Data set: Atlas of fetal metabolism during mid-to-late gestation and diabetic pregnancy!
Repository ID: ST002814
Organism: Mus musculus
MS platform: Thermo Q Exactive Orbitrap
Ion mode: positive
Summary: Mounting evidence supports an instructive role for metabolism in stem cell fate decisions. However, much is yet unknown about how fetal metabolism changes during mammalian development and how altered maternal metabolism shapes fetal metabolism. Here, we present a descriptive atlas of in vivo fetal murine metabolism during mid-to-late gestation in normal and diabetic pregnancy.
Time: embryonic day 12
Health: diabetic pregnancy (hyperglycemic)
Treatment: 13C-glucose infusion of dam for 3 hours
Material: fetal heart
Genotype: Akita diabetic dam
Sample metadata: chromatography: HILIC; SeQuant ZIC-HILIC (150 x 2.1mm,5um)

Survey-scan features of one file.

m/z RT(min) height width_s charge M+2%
156.946 17.22 2.7e4 77 - -
136.946 17.22 2.5e4 40 - -
219.930 17.22 2.0e4 40 - -
158.922 17.22 1.8e4 40 - -
242.911 17.22 1.8e4 36 - -
212.105 17.22 1.7e4 128 - -
180.904 17.22 1.7e4 36 - -
289.934 17.22 1.4e4 65 - -
142.027 17.22 1.2e4 60 - -
234.923 17.22 1.2e4 32 - -
152.972 17.22 8.6e3 18 - -
152.924 17.22 8.4e3 33 - -
228.007 17.22 7.4e3 36 - -
266.907 17.22 7.0e3 50 - -
454.813 17.22 7.0e3 18 - -
278.912 17.22 6.8e3 36 - -
196.938 17.22 6.1e3 25 - -
148.097 17.22 5.7e3 352 - -
356.016 17.22 5.6e3 14 - -
300.894 17.22 5.3e3 14 - -
296.885 17.22 4.9e3 21 - -
322.902 17.22 4.7e3 21 - -
138.944 17.22 4.1e3 18 - -
189.123 17.22 3.8e3 47 - -
218.896 17.28 5.5e4 43 - -
212.128 17.28 2.9e4 132 - -
250.892 17.28 2.6e4 33 - -
284.867 17.28 2.5e4 40 - -
356.890 17.28 1.2e4 39 - -
378.874 17.28 1.2e4 86 - -
312.900 17.28 1.1e4 39 - -
290.918 17.28 9.4e3 29 - -
276.886 17.28 5.5e3 44 - -
438.840 17.34 9.2e3 150 - -
390.878 17.34 8.1e3 50 - -
434.868 17.34 6.6e3 62 - -
228.910 17.34 6.3e3 32 - -
396.875 17.34 5.0e3 29 - -
212.124 17.40 1.0e4 36 - -
484.896 17.40 5.3e3 76 - -
367.912 17.40 4.8e3 72 - -
234.918 17.46 1.8e4 111 - -
296.918 17.46 1.0e4 90 - -
168.946 17.52 7.3e4 143 - -
128.954 17.58 1.5e5 203 - -
206.944 17.58 1.3e4 266 - -
133.097 17.58 9.1e3 171 - -
262.238 17.58 4.7e3 72 - -
268.893 17.64 2.7e4 199 - -
212.177 17.64 2.7e4 72 - -
164.930 17.64 2.4e4 150 - -
226.937 17.64 2.2e4 255 - -
340.041 17.64 5.7e3 206 - -
175.119 17.64 5.6e3 133 - -
200.165 17.64 5.2e3 150 - -
178.957 17.64 3.8e3 25 - -
242.158 17.64 3.8e3 40 - -
147.077 17.64 3.6e3 29 - -
202.922 17.70 8.0e4 334 - -
186.944 17.70 5.3e4 338 1 16
362.898 17.70 1.1e4 321 - -
292.908 17.70 8.9e3 126 - -
250.933 17.70 7.3e3 196 - -
274.936 17.70 7.3e3 100 - -
318.901 17.70 5.1e3 29 - -
328.910 17.70 4.9e3 150 - -
84.082 17.70 4.3e3 61 - -
362.023 17.70 4.1e3 58 - -
225.196 17.70 3.8e3 54 - -
191.111 17.70 3.6e3 33 - -
212.081 17.76 9.9e3 93 - -
306.928 17.76 7.4e3 324 - -
186.912 17.76 6.0e3 111 - -
147.113 17.76 4.4e3 133 - -
264.934 17.76 4.3e3 82 - -
524.858 17.76 3.9e3 21 - -
215.103 17.76 3.5e3 25 - -
140.972 17.82 3.9e4 332 - -
142.948 17.82 3.9e4 265 - -
422.864 17.82 1.1e4 287 - -
176.093 17.82 8.2e3 234 - -
298.922 17.82 5.3e3 241 - -
244.118 17.82 4.7e3 65 - -
191.128 17.82 4.1e3 54 - -
218.949 17.88 2.6e4 328 - -
184.962 17.88 1.0e4 332 - -
262.938 17.88 1.0e4 321 - -
106.972 17.88 7.2e3 335 - -
238.899 17.88 5.0e3 171 - -
113.071 17.88 4.6e3 68 - -
257.933 17.88 4.4e3 61 - -
222.921 17.88 4.3e3 43 - -
188.092 17.88 4.0e3 39 - -
79.014 17.88 3.7e3 43 - -
228.951 17.94 1.3e4 332 - -
220.925 17.94 7.0e3 269 - -
297.702 17.94 6.4e3 54 - -
201.973 17.94 6.2e3 314 - -
216.160 17.94 4.3e3 241 - -
198.149 17.94 4.0e3 39 - -
180.964 18.01 8.4e3 325 - -
200.951 18.01 4.6e3 75 - -
244.934 18.01 4.4e3 68 - -
230.175 18.01 4.1e3 72 - -
212.106 18.06 2.1e4 97 - -
284.920 18.06 4.5e3 93 - -
187.097 18.06 4.2e3 46 - -
331.002 18.06 3.6e3 22 - -
240.919 18.12 5.8e3 275 - -
182.029 18.12 4.2e3 43 - -
126.053 18.18 5.7e3 188 - -
127.076 18.18 4.2e3 100 - -
262.144 18.18 4.0e3 79 - -
298.959 18.18 3.8e3 54 - -
406.888 18.24 1.0e4 279 - -
275.978 18.24 6.7e3 330 - -
303.903 18.24 6.1e3 321 - -
332.185 18.24 4.7e3 139 - -
200.128 18.24 4.6e3 104 - -
203.956 18.30 4.7e4 338 - -
219.983 18.30 4.4e4 328 - -
297.960 18.30 3.2e4 348 - -
239.933 18.30 8.4e3 258 - -
280.912 18.30 5.7e3 317 - -
458.886 18.30 5.0e3 104 - -
166.087 18.30 4.8e3 279 - -
169.086 18.30 4.3e3 178 - -
143.040 18.36 1.4e5 360 - -
217.950 18.36 1.5e4 324 - -
223.955 18.36 7.2e3 321 - -
183.102 18.36 4.4e3 118 - -
405.200 18.36 4.4e3 61 - -
204.160 18.36 4.2e3 46 - -
296.926 18.42 3.1e4 341 - -
395.999 18.42 4.6e3 72 - -
215.158 18.42 4.5e3 255 - -
302.869 18.42 4.0e3 107 - -
140.959 18.42 3.9e3 68 - -
213.095 18.48 1.6e4 61 - -
165.071 18.48 5.5e3 310 - -
354.036 18.48 3.9e3 85 - -
224.129 18.54 4.1e3 178 - -
272.259 18.54 3.7e3 32 - -
224.941 18.60 4.6e3 82 - -
274.960 18.65 8.7e3 327 - -
206.103 18.65 3.8e3 40 - -
144.043 18.72 7.4e3 335 - -
150.027 18.72 4.2e3 110 - -
99.056 18.72 4.1e3 82 - -
432.888 18.72 3.8e3 32 - -
84.082 18.78 4.0e3 78 - -
375.903 18.83 4.7e3 61 - -
188.092 18.83 4.2e3 32 - -
143.070 18.83 4.0e3 54 - -
226.160 18.83 4.0e3 18 - -
255.232 18.83 3.7e3 46 - -
225.196 18.83 3.7e3 47 - -
175.990 18.90 4.5e3 36 - -
257.968 18.95 1.1e4 347 - -
242.158 18.95 4.0e3 39 - -
212.014 19.02 2.2e4 124 - -
212.179 19.02 2.1e4 54 - -
359.922 19.02 9.5e3 320 - -
278.928 19.02 7.3e3 314 - -
305.935 19.02 3.6e3 50 - -
282.973 19.08 3.8e3 18 - -
340.916 19.14 2.2e4 341 - -
212.105 19.14 2.1e4 43 - -
198.017 19.14 4.3e3 153 - -
113.071 19.14 4.2e3 53 - -
191.111 19.14 4.1e3 74 - -
331.002 19.14 3.8e3 25 - -
536.864 19.14 3.6e3 93 - -
212.062 19.20 3.0e4 96 - -
379.899 19.20 4.6e3 75 - -
79.014 19.20 4.0e3 50 - -
137.025 19.20 3.7e3 25 - -
454.870 19.25 4.3e3 57 - -
271.143 19.31 6.6e3 39 - -
212.106 19.37 2.1e4 42 - -
197.154 19.37 4.3e3 60 - -
195.974 19.43 1.2e4 324 - -
198.962 19.43 8.8e3 321 - -
352.921 19.43 4.5e3 78 - -
91.054 19.43 4.2e3 46 - -
214.940 19.49 7.1e3 317 - -
154.948 19.49 3.8e3 18 - -
316.991 19.55 7.3e3 321 - -
200.128 19.61 4.6e3 126 - -
187.097 19.61 4.4e3 67 - -
538.840 19.67 5.4e3 289 - -
338.895 19.67 4.6e3 127 - -
115.095 19.67 3.7e3 38 - -
188.176 19.72 2.4e4 99 - -
212.058 19.72 1.1e4 21 - -
178.956 19.72 4.4e3 242 - -
344.955 19.72 4.3e3 42 - -
384.906 19.78 7.5e3 324 - -
299.957 19.78 4.5e3 139 - -
198.149 19.78 4.1e3 42 - -
